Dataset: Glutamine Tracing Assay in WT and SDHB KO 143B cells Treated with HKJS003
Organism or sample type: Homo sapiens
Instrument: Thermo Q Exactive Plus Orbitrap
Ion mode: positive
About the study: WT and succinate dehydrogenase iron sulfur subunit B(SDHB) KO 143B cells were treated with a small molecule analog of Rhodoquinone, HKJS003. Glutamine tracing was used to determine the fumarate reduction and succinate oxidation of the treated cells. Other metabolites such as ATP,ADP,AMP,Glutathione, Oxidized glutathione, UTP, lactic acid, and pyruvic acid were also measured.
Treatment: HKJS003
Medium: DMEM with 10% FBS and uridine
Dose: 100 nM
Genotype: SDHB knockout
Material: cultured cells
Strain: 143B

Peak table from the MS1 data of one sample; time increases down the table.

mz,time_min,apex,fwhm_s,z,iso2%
196.007,7.61,4.4e4,27,-,-
723.053,7.61,4.4e4,10,-,-
502.051,7.61,4.2e4,12,-,-
263.133,7.61,4.0e4,13,-,-
206.103,7.61,3.8e4,6,-,-
100.051,7.61,3.6e4,14,-,-
198.965,7.61,2.7e4,6,-,-
556.055,7.64,8.3e4,12,-,-
79.007,7.64,8.1e4,9,-,-
163.071,7.64,7.9e4,20,-,-
874.074,7.64,6.1e4,16,-,-
745.093,7.64,4.8e4,10,-,-
198.011,7.64,4.6e4,29,-,-
78.785,7.64,4.0e4,7,-,-
79.673,7.64,4.0e4,7,-,-
322.107,7.64,3.9e4,10,-,-
291.119,7.64,3.4e4,12,-,-
662.061,7.66,1.0e5,14,-,-
233.107,7.66,8.0e4,19,-,-
739.101,7.66,5.8e4,19,-,-
500.054,7.66,5.0e4,12,-,-
98.080,7.66,2.8e4,12,-,-
75.101,7.68,5.5e5,9,-,-
285.047,7.68,5.5e5,14,-,-
393.051,7.68,4.9e5,14,-,-
495.063,7.68,2.9e5,14,-,-
658.067,7.68,1.5e5,12,-,-
609.057,7.68,1.3e5,13,-,-
241.130,7.68,3.6e4,10,-,-
872.076,7.68,3.4e4,6,-,-
391.054,7.71,4.6e5,16,-,-
442.060,7.71,4.0e5,14,-,-
503.051,7.71,3.9e5,16,-,-
283.050,7.71,3.9e5,13,-,-
287.044,7.71,3.8e5,14,-,-
707.076,7.71,2.7e5,13,-,-
395.048,7.71,2.5e5,16,-,-
605.064,7.71,2.1e5,13,1,81
721.055,7.71,1.9e5,14,-,-
181.038,7.71,1.6e5,13,-,-
660.064,7.71,1.6e5,14,-,-
505.049,7.71,1.4e5,13,-,-
344.041,7.71,1.3e5,13,-,-
289.041,7.71,1.2e5,13,-,-
79.229,7.71,1.2e5,13,-,-
79.007,7.71,9.8e4,6,-,-
79.451,7.71,9.0e4,9,-,-
397.045,7.71,7.4e4,13,-,-
232.044,7.71,7.1e4,14,-,-
230.046,7.71,6.3e4,17,-,-
447.051,7.71,6.1e4,12,-,-
611.055,7.71,5.5e4,12,-,-
664.058,7.71,4.8e4,13,-,-
365.550,7.71,4.2e4,7,-,-
341.045,7.71,4.1e4,9,-,-
213.216,7.71,4.1e4,6,-,-
337.051,7.71,3.8e4,12,-,-
234.041,7.71,3.7e4,10,-,-
137.071,7.71,2.8e4,10,-,-
342.044,7.73,4.4e5,16,-,-
274.092,7.73,4.0e5,13,1,-
450.048,7.73,3.4e5,16,-,-
389.057,7.73,2.3e5,16,-,-
136.079,7.73,2.1e5,16,-,-
552.061,7.73,2.0e5,13,1,92
302.071,7.73,1.9e5,9,-,-
178.071,7.73,1.4e5,11,-,-
264.108,7.73,1.3e5,17,-,-
550.063,7.73,1.1e5,14,-,-
603.066,7.73,9.7e4,14,-,-
220.118,7.73,9.1e4,27,-,-
452.045,7.73,9.0e4,13,-,-
741.098,7.73,8.9e4,16,-,-
339.048,7.73,8.1e4,13,-,-
656.070,7.73,7.8e4,14,-,-
241.119,7.73,7.2e4,22,-,-
445.054,7.73,6.9e4,14,-,-
130.050,7.73,6.3e4,19,-,-
264.054,7.73,5.7e4,12,-,-
743.095,7.73,5.7e4,23,-,-
449.048,7.73,4.1e4,10,-,-
232.170,7.73,3.7e4,16,-,-
366.082,7.73,3.6e4,13,-,-
252.108,7.76,4.9e5,9,1,-
132.077,7.76,3.9e5,4,-,-
239.139,7.76,3.6e5,37,1,-
162.076,7.76,2.2e5,14,-,-
253.105,7.76,1.3e5,7,-,-
195.186,7.76,7.3e4,49,-,-
386.146,7.76,6.1e4,10,-,-
193.099,7.76,4.7e4,17,-,-
213.149,7.76,3.8e4,23,-,-
198.097,7.78,2.5e5,6,-,-
180.087,7.78,2.0e5,9,-,-
292.103,7.78,1.5e5,11,-,-
180.004,7.78,1.2e5,9,-,-
234.097,7.78,9.1e4,11,-,-
85.029,7.78,8.8e4,13,-,-
97.029,7.78,6.8e4,10,-,-
400.244,7.78,4.5e4,52,-,-
247.140,7.80,4.7e5,10,-,-
106.087,7.80,3.6e5,13,-,-
205.069,7.80,3.1e5,7,-,-
307.026,7.80,2.8e5,7,-,-
191.103,7.80,2.7e5,9,-,-
196.074,7.80,2.2e5,14,-,-
271.133,7.80,2.1e5,11,-,-
118.069,7.80,1.7e5,14,-,-
305.070,7.80,1.5e5,7,-,-
211.109,7.80,1.4e5,13,-,-
271.146,7.80,1.4e5,17,-,-
288.153,7.80,1.4e5,11,-,-
187.108,7.80,1.3e5,9,-,-
282.146,7.80,1.2e5,9,-,-
74.099,7.80,1.1e5,10,-,-
193.095,7.80,8.8e4,9,-,-
221.988,7.80,8.3e4,7,-,-
174.088,7.80,8.2e4,10,-,-
233.091,7.80,8.1e4,7,-,-
275.088,7.80,7.0e4,13,-,-
320.074,7.80,6.9e4,7,-,-
104.060,7.80,6.6e4,9,-,-
94.046,7.80,6.0e4,10,-,-
263.074,7.83,5.9e5,10,1,-
148.043,7.83,5.2e5,9,-,-
229.119,7.83,4.5e5,13,-,-
407.076,7.83,4.1e5,9,-,-
177.069,7.83,3.9e5,9,-,-
252.144,7.83,3.7e5,13,-,-
286.140,7.83,3.3e5,10,-,-
311.139,7.83,3.2e5,9,-,-
332.095,7.83,3.0e5,9,-,-
310.113,7.83,2.9e5,10,-,-
354.135,7.83,2.4e5,7,-,-
274.187,7.83,2.0e5,10,-,-
120.060,7.83,2.0e5,9,-,-
349.118,7.83,1.9e5,9,-,-
283.075,7.83,1.8e5,10,-,-
228.171,7.83,1.7e5,94,-,-
406.079,7.83,1.5e5,6,-,-
205.119,7.83,1.5e5,11,-,-
190.108,7.83,1.4e5,9,-,-
355.131,7.83,1.4e5,10,-,-
424.115,7.83,1.3e5,9,-,-
488.178,7.83,1.3e5,7,-,-
383.116,7.83,1.3e5,9,-,-
252.989,7.83,1.2e5,7,-,-
115.087,7.83,1.2e5,10,-,-
217.067,7.83,1.1e5,10,-,-
284.197,7.83,9.9e4,7,-,-
238.228,7.83,9.2e4,40,-,-
74.063,7.83,8.9e4,6,-,-
311.110,7.83,6.9e4,10,-,-
146.154,7.83,6.7e4,10,-,-
307.118,7.83,6.3e4,7,-,-
199.108,7.83,5.4e4,10,-,-
193.086,7.83,5.3e4,16,-,-
240.244,7.83,4.9e4,13,-,-
97.077,7.85,6.0e5,20,-,-
176.092,7.85,4.8e5,13,-,-
380.152,7.85,4.5e5,10,1,13
84.045,7.85,4.3e5,13,-,-
125.071,7.85,4.0e5,21,-,-
390.106,7.85,3.7e5,9,-,-
70.066,7.85,3.6e5,13,-,-
142.048,7.85,3.4e5,9,-,-
246.181,7.85,3.4e5,9,-,-
308.115,7.85,2.9e5,9,-,-
330.097,7.85,2.9e5,9,-,-
244.079,7.85,2.5e5,10,-,-
98.061,7.85,2.5e5,14,-,-
134.118,7.85,1.9e5,73,-,-
402.133,7.85,1.6e5,9,-,-
144.066,7.85,1.5e5,21,-,-
338.182,7.85,1.5e5,9,-,-
96.045,7.85,1.4e5,145,-,-
139.050,7.85,1.3e5,16,-,-
422.106,7.85,1.0e5,6,-,-
373.208,7.85,9.9e4,9,-,-
247.129,7.85,9.8e4,9,-,-
168.158,7.85,8.6e4,55,-,-
216.981,7.85,7.4e4,10,-,-
219.027,7.85,6.6e4,7,-,-
177.087,7.85,5.5e4,14,-,-
333.092,7.85,5.4e4,7,-,-
214.067,7.87,4.7e5,9,-,-
161.092,7.87,3.4e5,13,-,-
121.063,7.87,3.0e5,10,-,-
198.043,7.87,2.4e5,10,-,-
414.102,7.87,2.3e5,7,-,-
251.017,7.87,2.3e5,10,-,-
143.082,7.87,1.9e5,9,-,-
180.062,7.87,1.5e5,14,-,-
385.004,7.87,1.2e5,9,-,-
295.044,7.87,1.2e5,7,-,-
89.108,7.87,1.1e5,10,-,-
261.093,7.87,1.0e5,9,-,-
253.013,7.87,9.5e4,6,-,-
474.256,7.87,8.1e4,7,-,-
142.142,7.87,7.7e4,16,-,-
95.086,7.87,5.4e4,20,-,-
146.081,7.90,5.4e5,17,-,-
219.134,7.90,5.3e5,9,-,-
196.064,7.90,3.4e5,10,-,-
401.214,7.90,2.9e5,10,-,-
214.012,7.90,2.6e5,7,-,-
666.132,7.90,2.2e5,10,-,-
351.069,7.90,2.1e5,7,-,-
375.199,7.90,1.8e5,9,-,-
216.008,7.90,1.7e5,6,-,-
436.084,7.90,1.6e5,10,-,-
194.085,7.90,1.5e5,17,-,-
179.037,7.90,1.4e5,10,-,-
142.123,7.90,1.4e5,91,-,-
139.988,7.90,1.4e5,9,-,-
171.096,7.90,1.3e5,11,-,-
157.989,7.90,1.3e5,7,-,-
125.038,7.90,1.1e5,9,-,-
214.101,7.90,1.0e5,9,-,-
296.041,7.90,9.3e4,6,-,-
310.176,7.90,7.5e4,6,-,-
170.096,7.90,6.9e4,17,-,-
138.066,7.92,2.7e5,11,-,-
332.147,7.92,2.3e5,7,-,-
93.045,7.92,1.8e5,14,-,-
153.102,7.92,1.2e5,66,-,-
416.097,7.92,1.1e5,9,-,-
140.107,7.92,9.7e4,85,-,-
468.141,7.95,4.4e5,9,-,-
178.059,7.95,3.7e5,7,-,-
157.074,7.95,3.0e5,7,-,-
112.087,7.95,1.7e5,11,-,-
385.154,7.95,1.7e5,7,-,-
574.129,7.95,1.6e5,7,-,-
114.055,7.95,1.5e5,24,-,-
399.138,7.97,3.3e5,6,-,-
309.129,7.97,2.4e5,10,-,-
143.154,7.97,2.0e5,71,-,-
145.170,7.97,1.4e5,10,-,-
491.180,7.99,3.7e5,9,-,-
554.173,7.99,2.3e5,10,-,-
70.066,8.02,4.2e5,62,-,-
258.077,8.02,2.5e5,16,-,-
263.146,8.04,2.9e5,11,-,-
156.991,8.04,1.6e5,10,-,-
668.265,8.06,2.8e5,6,-,-
727.200,8.06,2.7e5,9,-,-
98.983,8.06,2.2e5,14,-,-
87.079,8.06,2.0e5,10,-,-
71.072,8.06,1.7e5,11,-,-
166.062,8.06,1.5e5,11,-,-
167.154,8.09,5.8e5,115,-,-
261.604,8.09,5.5e5,10,-,-
116.107,8.09,4.6e5,23,-,-
539.200,8.09,4.1e5,11,-,-
783.300,8.09,3.1e5,7,-,-
164.067,8.11,3.6e5,24,-,-
142.086,8.11,3.0e5,7,-,-
183.149,8.11,2.5e5,117,-,-
71.073,8.11,2.0e5,9,-,-
131.082,8.11,1.6e5,14,-,-
445.163,8.14,5.1e5,13,-,-
132.090,8.14,3.4e5,11,-,-
98.985,8.14,3.3e5,13,-,-
166.027,8.14,2.4e5,14,-,-
118.123,8.14,1.9e5,92,-,-
165.051,8.14,1.9e5,6,-,-
98.097,8.16,5.8e5,150,-,-
469.198,8.16,3.9e5,17,-,-
144.138,8.16,2.6e5,102,-,-
132.057,8.16,2.3e5,16,-,-
225.173,8.16,2.3e5,24,-,-
112.112,8.23,2.6e5,30,-,-
179.064,8.23,2.2e5,13,-,-
128.071,8.23,2.1e5,24,-,-
152.093,8.25,5.8e5,13,-,-
148.074,8.28,4.6e5,14,-,-
90.063,8.28,3.8e5,7,-,-
154.053,8.28,2.7e5,16,-,-
101.071,8.30,5.9e5,14,-,-
152.087,8.30,5.6e5,14,-,-
87.049,8.30,5.5e5,13,-,-
185.165,8.30,3.7e5,112,-,-
365.175,8.30,3.2e5,14,-,-
111.056,8.30,3.2e5,23,-,-
186.197,8.30,3.1e5,45,-,-
73.790,8.30,2.9e5,7,-,-
120.081,8.30,2.8e5,31,-,-
529.132,8.32,4.4e5,11,-,-
363.086,8.32,3.7e5,25,-,-
332.562,8.32,3.4e5,16,-,-
162.080,8.32,3.0e5,7,-,-
100.076,8.32,2.5e5,25,-,-
106.082,8.32,2.4e5,11,-,-
106.075,8.35,5.5e5,14,-,-
101.108,8.35,4.9e5,31,-,-
102.128,8.35,4.1e5,16,-,-
112.071,8.35,3.5e5,16,-,-
129.068,8.35,2.8e5,13,-,-
85.076,8.35,2.5e5,8,-,-
542.069,8.35,2.2e5,14,-,-
136.047,8.37,5.4e5,17,-,-
118.053,8.37,5.1e5,18,-,-
73.790,8.37,3.7e5,6,-,-
154.122,8.37,2.6e5,8,-,-
667.109,8.37,2.5e5,10,-,-
239.139,8.37,2.3e5,25,-,-
129.139,8.39,4.3e5,55,-,-
136.082,8.39,3.4e5,10,-,-
194.085,8.39,2.1e5,17,-,-
75.058,8.42,5.2e5,16,-,-
91.071,8.42,3.0e5,21,-,-
112.076,8.42,1.0e5,17,-,-
158.059,8.44,5.4e5,18,-,-
158.046,8.44,5.1e5,7,-,-
212.212,8.44,3.9e5,58,-,-
686.099,8.44,3.4e5,13,-,-
136.052,8.44,3.4e5,4,-,-
135.055,8.44,3.1e5,13,-,-
329.136,8.44,3.0e5,18,-,-
172.116,8.44,1.8e5,23,-,-
228.171,8.44,1.5e5,7,-,-
96.045,8.44,1.5e5,21,-,-
234.077,8.46,6.0e5,9,-,-
365.105,8.46,4.9e5,7,-,-
192.043,8.46,4.8e5,11,-,-
272.172,8.46,4.2e5,37,-,-
177.078,8.46,2.8e5,9,-,-
138.071,8.46,2.7e5,8,-,-
232.065,8.46,2.6e5,9,-,-
117.066,8.46,2.2e5,17,-,-
250.051,8.46,2.1e5,9,-,-
178.074,8.46,1.9e5,9,-,-
298.957,8.46,1.2e5,11,-,-
246.181,8.49,3.8e5,11,-,-
198.051,8.49,3.8e5,7,-,-
217.070,8.49,2.7e5,6,-,-
191.068,8.49,2.3e5,6,-,-
204.134,8.49,1.9e5,7,-,-
178.059,8.49,1.9e5,7,-,-
172.060,8.49,1.7e5,9,-,-
218.067,8.49,1.4e5,6,-,-
134.045,8.49,1.3e5,7,-,-
156.150,8.49,1.3e5,7,-,-
387.199,8.49,1.2e5,6,-,-
241.143,8.49,1.1e5,6,-,-
120.045,8.51,1.9e5,10,-,-
212.053,8.51,1.5e5,7,-,-
117.139,8.51,9.5e4,11,-,-
136.087,8.51,6.6e4,9,-,-
267.098,8.54,3.7e5,10,-,-
331.078,8.54,1.9e5,11,-,-
357.072,8.54,1.4e5,9,-,-
206.067,8.54,1.3e5,16,-,-
162.021,8.56,1.7e5,7,-,-
225.173,8.56,1.4e5,21,-,-
347.044,8.56,1.1e5,10,-,-
647.191,8.56,1.1e5,11,-,-
183.149,8.56,1.0e5,11,-,-
112.095,8.56,8.9e4,16,-,-
116.127,8.56,7.1e4,7,-,-
157.083,8.56,6.8e4,10,-,-
151.036,8.56,5.1e4,6,-,-
153.071,8.58,4.1e5,6,-,-
288.075,8.58,2.5e5,10,-,-
337.085,8.58,1.9e5,14,-,-
524.196,8.58,1.8e5,11,-,-
648.188,8.58,1.6e5,16,-,-
333.083,8.58,1.3e5,14,-,-
276.156,8.58,1.3e5,11,-,-
155.154,8.58,9.4e4,9,-,-
348.045,8.58,9.0e4,9,-,-
152.071,8.58,7.2e4,10,-,-
253.023,8.58,6.5e4,7,-,-
354.059,8.58,4.4e4,6,-,-
157.170,8.61,3.2e5,37,-,-
76.040,8.61,2.7e5,6,-,-
76.022,8.61,2.3e5,13,-,-
93.045,8.61,2.2e5,24,-,-
103.052,8.61,1.9e5,6,-,-
108.084,8.61,1.3e5,10,-,-
416.373,8.61,1.1e5,10,-,-
338.083,8.61,1.0e5,11,-,-
269.211,8.61,7.8e4,7,-,-
318.130,8.61,7.7e4,10,-,-
105.064,8.61,5.6e4,9,-,-
155.081,8.63,4.8e5,7,-,-
620.192,8.63,4.3e5,11,-,-
626.206,8.63,4.0e5,10,1,-
214.091,8.63,3.4e5,27,-,-
239.073,8.63,2.8e5,11,-,-
625.209,8.63,2.6e5,11,-,-
311.083,8.63,2.6e5,14,-,-
146.981,8.63,2.3e5,23,-,-
643.171,8.63,1.9e5,13,-,-
615.176,8.63,1.9e5,7,-,-
133.053,8.63,1.6e5,10,-,-
78.276,8.63,9.6e4,11,-,-
181.044,8.63,8.8e4,9,-,-
156.991,8.63,8.7e4,11,-,-
